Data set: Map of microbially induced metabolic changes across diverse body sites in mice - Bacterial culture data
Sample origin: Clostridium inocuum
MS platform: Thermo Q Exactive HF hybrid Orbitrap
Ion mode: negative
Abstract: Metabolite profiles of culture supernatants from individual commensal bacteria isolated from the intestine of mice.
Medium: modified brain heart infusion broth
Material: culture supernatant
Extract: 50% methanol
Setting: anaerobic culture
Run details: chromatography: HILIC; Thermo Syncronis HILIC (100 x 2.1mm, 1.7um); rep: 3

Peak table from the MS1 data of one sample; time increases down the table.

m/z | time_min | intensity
89.008 | 2.96 | 8.3e4
89.039 | 2.99 | 8.1e4
89.018 | 2.99 | 2.4e4
89.031 | 2.99 | 2.3e4
89.040 | 3.00 | 8.9e4
89.006 | 3.00 | 1.7e4
188.055 | 3.01 | 1.1e5
105.960 | 3.01 | 1.0e5
89.009 | 3.02 | 1.1e5
157.871 | 3.02 | 1.1e4
89.009 | 3.03 | 1.0e5
96.960 | 3.03 | 1.2e4
182.045 | 3.06 | 1.7e4
231.043 | 3.06 | 1.5e4
89.040 | 3.07 | 1.0e5
91.003 | 3.07 | 9.9e4
83.025 | 3.07 | 8.6e4
89.006 | 3.07 | 1.7e4
89.018 | 3.08 | 2.3e4
244.075 | 3.08 | 2.2e4
100.914 | 3.08 | 1.5e4
89.017 | 3.09 | 1.9e4
90.028 | 3.09 | 1.6e4
89.008 | 3.11 | 8.0e4
89.008 | 3.12 | 6.9e4
89.042 | 3.12 | 1.6e4
89.009 | 3.13 | 2.2e4
89.040 | 3.15 | 1.0e5
240.977 | 3.16 | 1.3e4
106.041 | 3.18 | 1.2e4
89.031 | 3.19 | 3.5e4
138.019 | 3.19 | 3.0e4
215.103 | 3.19 | 1.2e4
455.213 | 3.19 | 1.1e4
217.011 | 3.20 | 7.2e4
312.119 | 3.20 | 4.9e4
334.100 | 3.20 | 3.2e4
160.061 | 3.20 | 2.7e4
186.954 | 3.20 | 2.3e4
147.029 | 3.20 | 1.5e4
87.008 | 3.21 | 6.8e4
339.116 | 3.21 | 3.2e4
229.068 | 3.21 | 1.8e4
100.926 | 3.22 | 3.0e4
69.009 | 3.22 | 1.4e4
309.108 | 3.22 | 1.3e4
234.975 | 3.22 | 1.3e4
183.113 | 3.22 | 1.3e4
112.040 | 3.22 | 1.1e4
117.019 | 3.23 | 5.3e4
169.025 | 3.23 | 4.3e4
124.001 | 3.23 | 4.2e4
84.990 | 3.23 | 3.8e4
172.985 | 3.23 | 3.3e4
71.014 | 3.23 | 2.6e4
295.090 | 3.23 | 2.5e4
191.006 | 3.23 | 2.1e4
190.949 | 3.23 | 1.7e4
74.962 | 3.23 | 1.2e4
365.095 | 3.23 | 1.1e4
149.027 | 3.24 | 8.5e4
87.008 | 3.24 | 6.6e4
111.019 | 3.24 | 4.1e4
133.014 | 3.24 | 2.9e4
280.079 | 3.24 | 2.5e4
136.051 | 3.24 | 1.9e4
143.034 | 3.24 | 1.5e4
137.891 | 3.24 | 1.4e4
181.939 | 3.24 | 1.4e4
269.024 | 3.24 | 1.3e4
152.032 | 3.24 | 1.2e4
154.959 | 3.24 | 1.1e4
110.035 | 3.25 | 4.2e4
89.028 | 3.25 | 3.8e4
89.017 | 3.25 | 3.2e4
152.961 | 3.25 | 2.0e4
100.914 | 3.25 | 1.9e4
218.102 | 3.25 | 1.5e4
144.959 | 3.26 | 1.1e5
139.944 | 3.26 | 6.0e4
186.954 | 3.26 | 3.8e4
128.928 | 3.26 | 1.9e4
400.887 | 3.26 | 1.6e4
115.943 | 3.26 | 1.4e4
191.019 | 3.26 | 1.2e4
170.938 | 3.26 | 1.2e4
117.019 | 3.27 | 9.7e4
214.107 | 3.27 | 7.6e4
117.919 | 3.27 | 6.6e4
146.921 | 3.27 | 5.9e4
356.861 | 3.27 | 5.3e4
312.835 | 3.27 | 4.7e4
244.847 | 3.27 | 4.6e4
236.816 | 3.27 | 3.3e4
235.819 | 3.27 | 3.1e4
198.863 | 3.27 | 2.7e4
184.934 | 3.27 | 2.6e4
297.732 | 3.27 | 2.3e4
182.988 | 3.27 | 2.0e4
295.735 | 3.27 | 1.9e4
343.892 | 3.27 | 1.8e4
115.897 | 3.27 | 1.7e4
288.873 | 3.27 | 1.6e4
245.847 | 3.27 | 1.6e4
232.824 | 3.27 | 1.3e4
202.856 | 3.27 | 1.3e4
299.729 | 3.27 | 1.1e4
142.928 | 3.28 | 1.1e5
189.949 | 3.28 | 8.8e4
333.081 | 3.28 | 6.4e4
201.858 | 3.28 | 5.2e4
194.905 | 3.28 | 2.8e4
251.920 | 3.28 | 1.9e4
351.786 | 3.28 | 1.6e4
377.107 | 3.30 | 4.4e4
256.936 | 3.30 | 4.0e4
89.030 | 3.30 | 3.5e4
89.017 | 3.30 | 2.4e4
309.108 | 3.30 | 2.2e4
411.879 | 3.30 | 1.8e4
187.021 | 3.30 | 1.7e4
144.955 | 3.30 | 1.3e4
199.850 | 3.30 | 1.2e4
261.063 | 3.31 | 2.2e4
349.789 | 3.31 | 1.8e4
263.102 | 3.31 | 1.8e4
372.092 | 3.31 | 1.7e4
115.943 | 3.31 | 1.6e4
323.052 | 3.31 | 1.4e4
100.915 | 3.32 | 3.9e4
230.102 | 3.32 | 3.3e4
250.107 | 3.32 | 3.0e4
310.103 | 3.32 | 2.8e4
145.926 | 3.32 | 2.0e4
88.800 | 3.32 | 1.5e4
115.897 | 3.32 | 1.4e4
328.808 | 3.32 | 1.2e4
144.891 | 3.32 | 1.1e4
68.014 | 3.33 | 8.0e4
337.100 | 3.33 | 2.4e4
451.181 | 3.33 | 1.7e4
89.249 | 3.33 | 1.4e4
204.050 | 3.35 | 4.8e4
186.954 | 3.35 | 2.8e4
353.134 | 3.35 | 2.5e4
279.058 | 3.35 | 1.6e4
293.074 | 3.35 | 1.4e4
318.069 | 3.35 | 1.4e4
491.249 | 3.35 | 1.4e4
437.166 | 3.35 | 1.2e4
206.012 | 3.35 | 1.2e4
100.926 | 3.36 | 2.9e4
323.084 | 3.36 | 2.2e4
115.944 | 3.36 | 1.3e4
89.019 | 3.37 | 3.1e4
89.017 | 3.37 | 2.9e4
89.029 | 3.38 | 3.3e4
89.018 | 3.38 | 3.0e4
325.139 | 3.38 | 1.5e4
243.043 | 3.39 | 1.7e4
229.118 | 3.39 | 1.4e4
89.031 | 3.40 | 2.6e4
206.048 | 3.41 | 1.4e4
298.941 | 3.42 | 9.5e4
88.800 | 3.44 | 1.3e4
89.040 | 3.45 | 8.0e4
250.071 | 3.45 | 4.4e4
100.914 | 3.45 | 3.4e4
109.999 | 3.46 | 3.2e4
89.029 | 3.46 | 3.2e4
121.981 | 3.46 | 3.1e4
329.134 | 3.47 | 7.6e4
89.018 | 3.47 | 2.8e4
89.017 | 3.47 | 2.5e4
325.100 | 3.47 | 1.6e4
298.103 | 3.47 | 1.1e4
243.097 | 3.48 | 7.2e4
212.055 | 3.48 | 4.5e4
157.025 | 3.48 | 3.6e4
89.031 | 3.48 | 2.2e4
287.123 | 3.49 | 1.5e4
216.087 | 3.49 | 1.3e4
89.031 | 3.50 | 2.4e4
231.966 | 3.50 | 1.8e4
226.829 | 3.51 | 5.9e4
224.802 | 3.51 | 5.1e4
89.030 | 3.51 | 2.9e4
158.045 | 3.51 | 2.5e4
249.807 | 3.51 | 2.1e4
287.745 | 3.51 | 2.0e4
344.006 | 3.51 | 1.7e4
273.108 | 3.51 | 1.5e4
380.712 | 3.51 | 1.5e4
226.799 | 3.51 | 1.2e4
316.737 | 3.52 | 1.1e5
266.063 | 3.52 | 5.7e4
318.736 | 3.52 | 4.8e4
289.742 | 3.52 | 1.9e4
144.045 | 3.52 | 1.7e4
89.017 | 3.52 | 1.7e4
226.801 | 3.52 | 1.6e4
351.079 | 3.52 | 1.3e4
183.040 | 3.52 | 1.1e4
89.031 | 3.53 | 2.5e4
182.118 | 3.53 | 1.2e4
136.862 | 3.53 | 1.1e4
160.061 | 3.55 | 9.1e4
89.041 | 3.55 | 2.2e4
98.949 | 3.55 | 2.2e4
330.165 | 3.55 | 2.1e4
276.111 | 3.55 | 1.4e4
240.134 | 3.56 | 5.1e4
59.996 | 3.56 | 2.3e4
232.974 | 3.57 | 5.1e4
100.952 | 3.57 | 2.9e4
96.960 | 3.58 | 7.0e4
124.954 | 3.58 | 3.7e4
89.019 | 3.58 | 2.5e4
89.017 | 3.58 | 2.3e4
346.103 | 3.58 | 1.9e4
215.885 | 3.58 | 1.6e4
274.118 | 3.58 | 1.5e4
243.080 | 3.58 | 1.5e4
89.030 | 3.59 | 2.2e4
244.849 | 3.59 | 1.7e4
297.938 | 3.59 | 1.2e4
129.019 | 3.60 | 8.3e4
213.888 | 3.60 | 2.2e4
246.846 | 3.60 | 1.8e4
229.951 | 3.61 | 7.1e4
245.965 | 3.61 | 3.8e4
362.134 | 3.61 | 2.0e4
330.075 | 3.61 | 1.2e4
227.959 | 3.61 | 1.1e4
222.810 | 3.63 | 1.6e4
175.060 | 3.63 | 1.3e4
272.103 | 3.64 | 2.8e4
173.045 | 3.64 | 2.6e4
89.017 | 3.64 | 2.4e4
174.040 | 3.66 | 3.9e4
100.914 | 3.66 | 2.4e4
318.108 | 3.66 | 2.3e4
89.031 | 3.66 | 2.2e4
199.977 | 3.66 | 2.1e4
102.019 | 3.67 | 6.8e4
306.069 | 3.67 | 2.4e4
97.931 | 3.67 | 2.1e4
241.972 | 3.68 | 6.8e4
155.951 | 3.68 | 6.5e4
311.085 | 3.68 | 6.1e4
232.931 | 3.68 | 4.9e4
399.150 | 3.68 | 3.8e4
263.123 | 3.68 | 3.6e4
258.108 | 3.68 | 3.0e4
284.087 | 3.68 | 2.6e4
415.043 | 3.68 | 2.3e4
373.171 | 3.68 | 2.1e4
422.116 | 3.68 | 2.0e4
200.068 | 3.68 | 1.9e4
285.105 | 3.68 | 1.5e4
94.004 | 3.69 | 8.0e4
267.058 | 3.69 | 4.5e4
107.025 | 3.69 | 3.6e4
155.082 | 3.69 | 2.5e4
250.950 | 3.69 | 2.4e4
221.053 | 3.69 | 2.0e4
90.028 | 3.69 | 1.8e4
343.022 | 3.69 | 1.7e4
235.048 | 3.69 | 1.6e4
298.996 | 3.69 | 1.6e4
257.030 | 3.69 | 1.4e4
379.134 | 3.69 | 1.3e4
182.045 | 3.69 | 1.2e4
93.009 | 3.70 | 4.1e4
289.103 | 3.70 | 2.4e4
152.022 | 3.70 | 2.0e4
187.006 | 3.70 | 1.7e4
245.092 | 3.71 | 9.8e4
158.900 | 3.71 | 5.1e4
155.034 | 3.71 | 4.5e4
231.043 | 3.71 | 2.3e4
199.124 | 3.71 | 1.4e4
196.072 | 3.71 | 1.3e4
138.055 | 3.71 | 1.3e4
398.101 | 3.71 | 1.2e4
321.108 | 3.72 | 2.0e4
89.019 | 3.72 | 2.0e4
306.093 | 3.73 | 4.3e4
144.959 | 3.73 | 2.3e4
245.971 | 3.73 | 1.8e4
89.031 | 3.73 | 1.8e4
263.038 | 3.73 | 1.7e4
294.082 | 3.73 | 1.1e4
119.036 | 3.76 | 1.9e4
222.810 | 3.77 | 4.5e4
144.066 | 3.77 | 1.8e4
89.017 | 3.77 | 1.7e4
317.124 | 3.77 | 1.5e4
340.186 | 3.77 | 1.2e4
116.035 | 3.78 | 8.9e4
89.030 | 3.78 | 2.0e4
367.149 | 3.78 | 1.6e4
161.045 | 3.79 | 8.9e4
231.076 | 3.79 | 2.6e4
89.031 | 3.79 | 1.6e4
89.040 | 3.80 | 9.3e4
216.087 | 3.80 | 1.5e4
617.226 | 3.80 | 1.1e4
143.034 | 3.81 | 8.9e4
215.103 | 3.81 | 4.4e4
157.013 | 3.81 | 1.6e4
158.900 | 3.82 | 9.1e4
113.024 | 3.82 | 3.2e4
285.054 | 3.82 | 1.8e4
100.952 | 3.82 | 1.6e4
247.107 | 3.82 | 1.6e4
245.816 | 3.82 | 1.3e4
151.947 | 3.82 | 1.2e4
131.034 | 3.83 | 2.3e4
89.040 | 3.85 | 1.1e5
93.009 | 3.85 | 7.9e4
89.017 | 3.85 | 1.8e4
93.045 | 3.86 | 1.0e5
249.807 | 3.86 | 3.7e4
230.066 | 3.86 | 3.5e4
70.029 | 3.86 | 1.4e4
159.077 | 3.87 | 1.1e5
264.071 | 3.87 | 4.8e4
270.941 | 3.87 | 3.0e4
198.076 | 3.87 | 1.2e4
147.029 | 3.87 | 1.1e4
311.102 | 3.87 | 1.1e4
283.102 | 3.88 | 4.9e4
89.040 | 3.88 | 3.4e4
299.032 | 3.88 | 2.0e4
309.173 | 3.88 | 1.8e4
89.031 | 3.88 | 1.4e4
193.071 | 3.88 | 1.3e4
227.959 | 3.89 | 2.0e4
222.810 | 3.90 | 6.7e4
300.119 | 3.90 | 3.1e4
229.047 | 3.90 | 2.0e4
156.066 | 3.91 | 3.4e4
325.118 | 3.91 | 2.5e4
246.064 | 3.91 | 1.2e4
89.008 | 3.93 | 9.0e4
256.093 | 3.93 | 5.1e4
196.097 | 3.93 | 4.1e4
249.807 | 3.93 | 4.0e4
290.862 | 3.93 | 2.6e4
89.017 | 3.93 | 1.3e4
183.847 | 3.94 | 3.8e4
262.833 | 3.94 | 3.5e4
293.178 | 3.94 | 3.0e4
185.844 | 3.94 | 2.2e4
268.821 | 3.94 | 1.8e4
179.879 | 3.94 | 1.6e4
208.851 | 3.94 | 1.5e4
313.868 | 3.94 | 1.5e4
286.092 | 3.94 | 1.4e4
97.968 | 3.94 | 1.1e4
199.880 | 3.95 | 1.1e5
158.900 | 3.95 | 1.1e5
289.830 | 3.95 | 6.6e4
206.854 | 3.95 | 5.8e4
182.873 | 3.95 | 4.5e4
155.906 | 3.95 | 4.4e4
229.860 | 3.95 | 4.1e4
245.816 | 3.95 | 2.9e4
169.988 | 3.95 | 2.8e4
201.926 | 3.95 | 2.5e4
285.839 | 3.95 | 2.4e4
274.857 | 3.95 | 2.2e4
259.900 | 3.95 | 2.1e4
239.827 | 3.95 | 2.1e4
343.081 | 3.95 | 2.0e4
121.913 | 3.95 | 1.7e4
183.885 | 3.95 | 1.2e4
276.053 | 3.96 | 5.8e4
291.957 | 3.96 | 2.5e4
236.894 | 3.96 | 2.4e4
214.934 | 3.96 | 1.9e4
203.905 | 3.96 | 1.7e4
251.851 | 3.96 | 1.2e4
232.064 | 3.96 | 1.1e4
258.923 | 3.96 | 1.1e4
114.055 | 3.97 | 7.0e4
216.087 | 3.97 | 5.9e4
226.829 | 3.97 | 2.5e4
260.020 | 3.97 | 1.8e4
304.046 | 3.97 | 1.8e4
264.086 | 3.97 | 1.5e4
89.019 | 3.97 | 1.5e4
187.071 | 3.98 | 6.3e4
113.035 | 3.98 | 6.1e4
184.072 | 3.98 | 4.3e4
238.032 | 3.98 | 2.8e4
352.150 | 3.98 | 1.7e4
277.103 | 3.98 | 1.6e4
316.897 | 3.98 | 1.5e4
